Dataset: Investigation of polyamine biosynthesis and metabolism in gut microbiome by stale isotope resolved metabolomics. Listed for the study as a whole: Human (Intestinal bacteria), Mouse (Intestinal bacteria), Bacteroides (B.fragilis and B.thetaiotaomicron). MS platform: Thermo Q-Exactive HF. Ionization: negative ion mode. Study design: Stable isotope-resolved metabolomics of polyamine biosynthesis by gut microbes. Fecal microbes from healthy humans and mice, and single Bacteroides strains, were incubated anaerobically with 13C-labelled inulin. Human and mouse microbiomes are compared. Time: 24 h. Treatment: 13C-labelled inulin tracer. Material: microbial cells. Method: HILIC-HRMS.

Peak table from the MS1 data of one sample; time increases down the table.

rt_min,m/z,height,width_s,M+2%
5.81,116.0692,8.2e5,2,-
5.81,143.1052,5.2e5,1,-
5.86,101.0584,1.6e6,3,-
5.86,65.0124,2.7e6,3,-
5.86,62.9952,5.9e5,4,-
5.86,93.0322,5.3e5,6,-
5.87,68.9935,1.5e6,2,-
5.87,132.0277,7.2e5,5,-
5.87,128.0328,2.0e6,8,-
5.87,204.0833,7.7e5,13,-
5.87,143.1052,6.6e5,9,-
5.88,61.9863,2.3e6,2,-
5.89,59.0118,7.1e5,1,-
5.91,151.0236,2.9e6,4,-
5.91,121.0270,6.1e5,7,-
5.92,203.0800,6.4e6,13,-
5.92,115.0740,1.6e6,6,-
5.92,116.0692,9.3e5,7,-
5.95,62.9952,7.5e5,5,-
5.96,128.0329,1.3e6,1,-
5.99,59.0118,1.1e6,6,-
5.99,91.0197,5.1e6,7,4
5.99,61.9862,4.2e6,10,-
5.99,65.0124,3.5e6,2,-
5.99,101.0584,3.1e6,9,-
5.99,151.0236,2.8e6,4,-
5.99,68.9936,2.6e6,6,-
5.99,115.0740,2.5e6,4,-
5.99,128.0328,2.2e6,2,-
5.99,116.0692,2.0e6,5,-
5.99,165.0383,1.8e6,15,-
5.99,94.9782,1.6e6,3,-
5.99,132.0277,1.4e6,6,-
5.99,150.0568,1.4e6,6,-
5.99,147.0467,1.3e6,36,-
5.99,87.0428,1.0e6,7,-
5.99,121.0270,8.7e5,6,-
5.99,143.1052,8.4e5,9,-
5.99,135.0378,7.8e5,19,-
5.99,129.0896,4.2e5,153,14
6.01,59.0118,8.8e5,6,-
6.03,65.0124,2.6e6,2,-
6.03,87.0428,7.1e5,2,-
6.03,60.9781,5.9e5,2,-
6.06,128.0330,1.0e6,3,-
6.06,101.0584,2.2e6,4,-
6.07,65.0124,3.0e6,3,-
6.07,128.0328,2.3e6,6,-
6.07,115.0740,1.9e6,5,-
6.07,68.9936,1.9e6,4,-
6.07,150.0567,1.3e6,22,-
6.12,68.9935,2.0e6,2,-
6.12,61.9862,4.1e6,4,1
6.12,65.0124,3.4e6,3,-
6.12,101.0584,2.5e6,1,-
6.12,167.9944,1.9e6,3,-
6.12,94.9782,1.2e6,7,-
6.12,93.0322,7.2e5,5,-
6.14,116.0694,1.2e6,2,-
6.14,61.9862,2.7e6,2,-
6.15,62.9952,6.2e5,3,-
6.16,68.9935,1.6e6,1,-
6.17,128.0329,1.1e6,2,-
6.17,121.0270,6.9e5,4,-
6.17,135.0378,5.1e5,4,-
6.17,87.0428,7.2e5,5,-
6.20,91.0197,5.1e6,2,-
6.20,61.9862,4.8e6,3,-
6.20,116.0692,3.5e6,4,-
6.20,65.0124,3.4e6,2,-
6.20,101.0584,2.9e6,4,-
6.20,68.9935,2.6e6,2,-
6.20,167.9944,2.2e6,3,-
6.20,115.0740,2.0e6,4,-
6.20,61.9945,1.9e6,1,-
6.20,94.9782,1.7e6,1,-
6.20,148.0500,1.3e6,15,-
6.20,132.0277,1.3e6,13,-
6.20,93.0322,9.1e5,2,-
6.20,135.0378,7.3e5,7,-
6.20,100.9832,7.3e5,4,-
6.20,166.9851,4.6e5,3,-
6.20,112.9831,4.0e5,23,-
6.20,59.0118,1.0e6,10,-
6.20,121.0270,8.9e5,2,-
6.20,143.1052,7.9e5,9,-
6.20,151.0601,4.6e5,51,-
6.20,166.9841,4.6e5,7,-
6.20,166.9970,4.2e5,13,-
6.21,61.9943,1.7e6,3,-
6.21,128.0328,1.6e6,2,-
6.21,85.0020,4.8e5,6,-
6.22,61.9862,3.9e6,4,-
6.25,91.0197,2.4e6,8,-
6.25,101.0584,2.0e6,3,-
6.27,59.0118,8.8e5,4,-
6.27,96.9674,7.2e5,7,-
6.28,65.0124,3.0e6,5,-
6.29,148.0500,1.0e6,5,-
6.31,167.9944,1.6e6,2,-
6.31,115.0740,1.5e6,2,-
6.31,135.0378,7.0e5,4,-
6.32,166.9837,3.8e5,21,-
6.32,61.9862,2.5e6,2,-
6.36,96.9674,1.8e6,4,-
6.36,167.9944,1.8e6,17,-
6.36,115.0740,1.7e6,3,-
6.36,94.9782,1.0e6,4,-
6.36,59.0118,9.5e5,5,-
6.36,98.9644,5.3e5,5,-
6.38,101.0584,2.7e6,7,-
6.38,68.9935,2.1e6,7,-
6.38,87.0428,9.7e5,43,-
6.38,93.0322,8.5e5,6,-
6.39,277.0837,9.2e5,42,-
6.39,135.0378,7.5e5,2,-
6.39,143.1052,7.2e5,15,-
6.39,151.0601,4.7e5,31,-
6.41,61.0035,5.4e5,3,-
6.42,61.9943,1.5e6,4,-
6.42,60.9788,5.7e5,1,-
6.43,91.0197,4.3e6,7,-
6.43,61.9862,3.8e6,3,-
6.43,65.0124,2.9e6,3,-
6.43,101.0584,2.4e6,4,-
6.43,68.9936,2.0e6,3,-
6.43,115.0740,1.8e6,4,31
6.43,98.9644,8.4e5,5,-
6.46,68.9935,1.7e6,1,-
6.46,165.0383,1.3e6,13,-
6.46,135.0378,8.0e5,4,-
6.47,128.0328,1.4e6,7,-
6.48,61.9862,4.0e6,5,-
6.48,96.9674,3.3e6,2,-
6.48,65.0124,3.0e6,3,-
6.48,68.9935,1.9e6,2,-
6.48,115.0740,1.6e6,6,-
6.48,98.9645,1.2e6,3,-
6.48,62.9952,9.7e5,3,-
6.48,150.0568,9.3e5,11,-
6.48,59.0118,9.2e5,14,-
6.48,121.0270,6.7e5,5,-
6.48,135.0378,6.7e5,4,-
6.48,242.0757,6.0e5,10,-
6.48,190.0154,4.1e5,66,-
6.51,96.9674,3.4e6,5,-
6.51,68.9936,1.6e6,5,-
6.51,94.9782,7.8e5,4,-
6.52,91.0197,2.9e6,1,-
6.53,98.9644,7.8e5,1,-
6.54,128.0330,7.5e5,2,-
6.54,62.9952,7.4e5,4,-
6.54,147.0470,4.8e5,3,-
6.55,121.0270,5.8e5,3,-
6.56,134.8923,8.4e5,2,-
6.56,147.0273,3.8e5,20,-
6.58,128.0329,9.8e5,2,-
6.58,121.0271,5.6e5,2,-
6.58,65.0124,2.5e6,6,-
6.60,101.0584,1.8e6,4,-
6.60,94.9783,8.7e5,3,-
6.60,135.0378,7.4e5,4,-
6.60,61.9863,2.2e6,2,-
6.60,134.8922,9.5e5,5,-
6.60,121.0270,5.7e5,2,-
6.60,164.0362,5.0e5,5,-
6.63,101.0584,1.9e6,2,-
6.65,98.9645,1.2e6,3,-
6.66,176.0449,2.9e6,123,-
6.66,179.0549,1.7e6,123,-
6.66,165.0383,1.7e6,1,-
6.66,174.0382,1.7e6,41,-
6.66,115.0740,1.6e6,11,-
6.66,128.0328,1.4e6,5,-
6.66,134.8921,1.3e6,6,-
6.66,148.0500,1.1e6,42,-
6.66,150.0568,1.0e6,5,-
6.66,164.0361,9.7e5,4,-
6.66,177.0482,9.5e5,97,-
6.66,135.0378,9.0e5,3,-
6.66,147.0467,8.6e5,26,-
6.66,178.0517,3.9e5,50,-
6.66,136.8891,3.9e5,41,-
6.66,96.9674,4.4e6,8,-
6.66,61.9862,2.9e6,9,-
6.66,65.0124,2.6e6,2,-
6.66,101.0584,2.2e6,4,-
6.66,68.9936,1.7e6,7,-
6.66,94.9782,8.0e5,5,-
6.66,121.0270,6.9e5,13,-
6.67,98.9644,1.6e6,3,-
6.70,128.0328,1.1e6,4,-
6.71,68.9936,1.2e6,3,-
6.72,114.0536,4.7e5,7,-
6.73,164.0361,8.6e5,3,-
6.74,134.8924,7.6e5,3,-
6.75,116.0693,7.6e5,5,-
6.75,128.0328,1.4e6,4,-
6.75,164.0361,1.1e6,3,-
6.75,59.0118,9.2e5,7,-
6.75,135.0378,7.4e5,2,-
6.75,94.9782,6.7e5,3,-
6.77,61.9862,2.1e6,1,-
6.77,115.0740,1.4e6,4,-
6.79,96.9674,7.0e6,12,-
6.79,91.0197,4.2e6,13,-
6.79,65.0124,3.9e6,9,-
6.79,61.9862,3.6e6,4,-
6.79,101.0584,2.7e6,11,-
6.79,98.9644,2.5e6,4,-
6.79,68.9936,2.1e6,5,-
6.79,115.0740,1.9e6,3,-
6.79,61.9944,1.5e6,5,-
6.79,132.0277,1.4e6,18,-
6.79,202.9678,1.4e6,31,-
6.79,150.0567,9.5e5,25,-
6.79,135.0378,8.9e5,2,-
6.79,112.9832,5.0e5,42,-
6.79,204.9648,4.3e5,33,-
6.79,85.0020,4.2e5,10,-
6.81,164.0361,9.0e5,2,-
6.82,134.8924,7.4e5,2,-
6.82,150.0396,1.2e6,9,-
6.82,135.0378,8.2e5,2,-
6.82,143.1052,6.8e5,19,-
6.83,98.9645,2.2e6,4,-
6.83,68.9935,1.5e6,3,-
6.83,62.9952,8.9e5,9,-
6.83,59.0118,8.1e5,3,-
6.87,68.9935,1.2e6,1,-
6.87,65.0124,2.7e6,6,-
6.87,167.0183,1.9e6,2,-
6.90,101.0584,1.5e6,2,-
6.90,134.8924,7.9e5,3,-
6.90,94.9782,6.2e5,3,-
6.92,61.9862,2.8e6,4,-
6.94,167.0183,3.0e6,4,-
6.95,128.0328,1.4e6,7,-
6.96,96.9674,6.2e6,4,-
6.96,98.9645,2.1e6,6,-
6.96,68.9936,1.5e6,7,-
6.96,121.0270,7.3e5,1,-
6.97,114.0536,4.3e6,10,-
6.97,115.0740,1.6e6,4,-
6.97,165.0383,1.5e6,16,-
6.97,132.0277,1.3e6,14,-
6.97,135.0378,9.9e5,3,-
6.97,177.0482,8.2e5,26,-
6.97,143.1052,6.6e5,15,-
6.97,147.0273,5.5e5,31,-
6.98,65.0124,2.7e6,3,-
7.00,61.9862,2.2e6,2,-
7.02,165.0383,1.2e6,2,-
7.03,68.9936,1.6e6,3,-
7.04,61.9862,3.1e6,3,-
7.04,62.9952,9.5e5,4,-
7.04,60.9785,7.9e5,3,-
7.04,61.9943,1.3e6,1,-
7.06,98.9644,1.3e6,3,-
7.06,68.9936,1.2e6,2,-
7.07,128.0328,8.7e5,1,-
7.09,61.9862,2.6e6,2,-
7.10,65.0124,2.6e6,4,-
7.10,68.9935,1.5e6,4,-
7.10,59.0118,7.9e5,18,-
7.10,115.0740,1.6e6,5,-
7.10,94.9782,8.0e5,6,-
7.12,435.1235,7.6e5,17,-
7.14,165.0383,1.3e6,7,-
7.16,180.0640,5.3e6,13,-
7.16,115.0740,1.8e6,4,-
7.16,167.9944,1.6e6,8,-
7.16,128.0328,1.4e6,2,-
7.16,150.0567,7.8e5,15,-
7.16,61.9946,7.6e5,1,-
7.16,166.9840,3.7e5,19,-
7.17,61.9943,1.3e6,3,-
7.17,93.0322,6.5e5,7,-
7.19,101.0584,1.7e6,4,-
7.19,121.0270,7.2e5,5,-
7.20,61.9862,4.0e6,4,-
7.20,65.0124,3.1e6,7,-
7.20,68.9935,1.9e6,4,-
7.20,62.9952,1.0e6,26,-
7.20,135.0378,9.7e5,4,-
7.20,94.9782,9.7e5,3,-
7.20,59.0118,8.5e5,6,-
7.20,87.0428,7.4e5,12,9
7.20,101.0584,2.4e6,5,-
7.20,96.9675,1.1e6,3,-
7.22,121.0270,8.0e5,2,-
7.22,143.1052,7.5e5,2,-
7.22,128.0328,1.2e6,7,-
7.22,258.1797,5.6e5,17,-
7.22,161.0430,5.6e5,14,-
7.24,94.9782,6.1e5,2,-
7.24,61.9945,9.4e5,2,-
7.25,59.0118,8.4e5,2,-
7.27,61.9862,2.9e6,4,-
7.27,135.0378,8.7e5,3,-
7.27,143.1052,7.6e5,8,-
7.28,94.9782,5.7e5,3,-
7.28,282.0817,4.2e5,10,-
7.28,121.0270,7.7e5,9,-
7.30,462.1425,3.8e5,27,-
7.31,65.0124,3.0e6,6,-
7.32,61.9862,3.0e6,3,-
7.32,93.0322,5.5e5,5,-
7.32,135.0378,7.8e5,2,-
7.33,91.0197,2.4e6,1,-
7.34,101.0584,2.6e6,3,-
7.34,115.0740,1.7e6,9,-
7.34,68.9936,1.6e6,7,-
7.34,61.9944,1.4e6,2,-
7.34,59.0118,8.4e5,4,-
7.34,87.0428,8.2e5,9,-
7.36,61.9946,8.1e5,1,-
7.37,59.0118,7.7e5,2,-
7.37,399.1471,7.5e5,27,-
7.37,167.9944,1.4e6,2,-
7.37,135.0378,7.7e5,6,-
7.37,143.1052,5.5e5,3,-
7.37,150.0568,3.9e5,3,-
7.39,68.9936,1.3e6,2,-
7.40,91.0198,2.6e6,3,-
7.41,121.0270,6.2e5,3,-
7.42,65.0124,2.5e6,2,-
7.43,68.9935,1.2e6,2,-
7.45,59.0119,6.2e5,2,-
7.46,61.9863,2.7e6,2,-
7.46,93.0322,6.1e5,5,-
7.46,68.9935,1.3e6,1,-
7.46,96.9674,5.3e5,2,-
7.47,65.0124,3.3e6,3,-
7.47,59.0118,9.2e5,3,-
7.48,176.0449,1.2e6,34,-
7.48,135.0378,9.4e5,8,-
7.48,150.0567,4.2e5,4,-
7.49,101.0584,2.8e6,3,-
7.49,68.9935,2.0e6,1,-
7.49,91.0197,4.4e6,7,-
7.49,61.9862,4.3e6,4,-
7.49,115.0740,1.8e6,4,-
7.49,61.9943,1.6e6,2,-
7.49,94.9782,1.0e6,4,-
7.49,87.0428,9.3e5,5,-
7.49,93.0322,8.6e5,2,-
7.49,121.0270,7.4e5,4,-
7.49,75.0065,5.5e5,16,-
7.50,87.0428,6.2e5,2,-
7.53,115.0740,1.7e6,1,-
7.53,128.0328,5.1e5,2,-
7.53,65.0124,2.5e6,4,-
7.53,101.0584,2.3e6,4,-
7.53,68.9935,1.8e6,3,-
7.53,94.9782,1.0e6,4,-
7.53,93.0322,8.0e5,5,-
7.53,143.1052,6.1e5,7,-
7.56,101.0584,1.8e6,1,-
7.56,115.0740,1.5e6,2,-
7.57,87.0429,5.5e5,3,-
7.59,65.0124,2.8e6,6,-
7.59,68.9935,1.5e6,3,-
7.59,115.0740,1.4e6,2,-
7.59,135.0378,7.6e5,5,-
7.64,68.9935,1.4e6,2,-
7.64,121.0270,6.6e5,6,-
7.66,91.0197,3.5e6,9,-
7.66,61.9862,3.4e6,6,-
7.68,166.9838,4.0e5,4,-
7.68,150.0568,3.6e5,5,-
7.70,65.0124,3.7e6,2,-
7.70,93.0322,8.0e5,8,-
7.70,85.0020,5.5e5,8,-
7.70,100.9832,5.0e5,7,-
7.70,104.0230,3.8e5,2,-
7.71,101.0584,2.7e6,11,-
7.71,59.0118,8.2e5,4,-
7.74,65.0124,2.6e6,2,-
7.74,128.0328,4.9e5,13,-
7.75,121.0270,8.0e5,24,-
7.75,91.0197,3.5e6,2,-
7.75,93.0322,7.2e5,2,-
7.75,94.9782,6.8e5,1,-
7.76,61.9862,5.2e6,6,-
7.77,91.0197,6.1e6,2,3
7.77,101.0584,3.2e6,4,-
7.77,65.0124,3.0e6,4,-
7.77,68.9936,2.2e6,3,-
7.77,115.0740,2.0e6,12,-
7.77,132.0277,1.5e6,32,-
7.77,94.9782,1.3e6,1,-
7.77,135.0378,1.1e6,9,-
7.77,59.0118,9.9e5,1,-
7.77,87.0428,9.5e5,10,-
7.77,147.0273,7.6e5,25,-
7.77,143.1052,7.1e5,14,-
7.77,100.9832,6.7e5,5,-
7.77,75.0065,6.1e5,4,-
7.77,117.0169,4.4e5,22,13
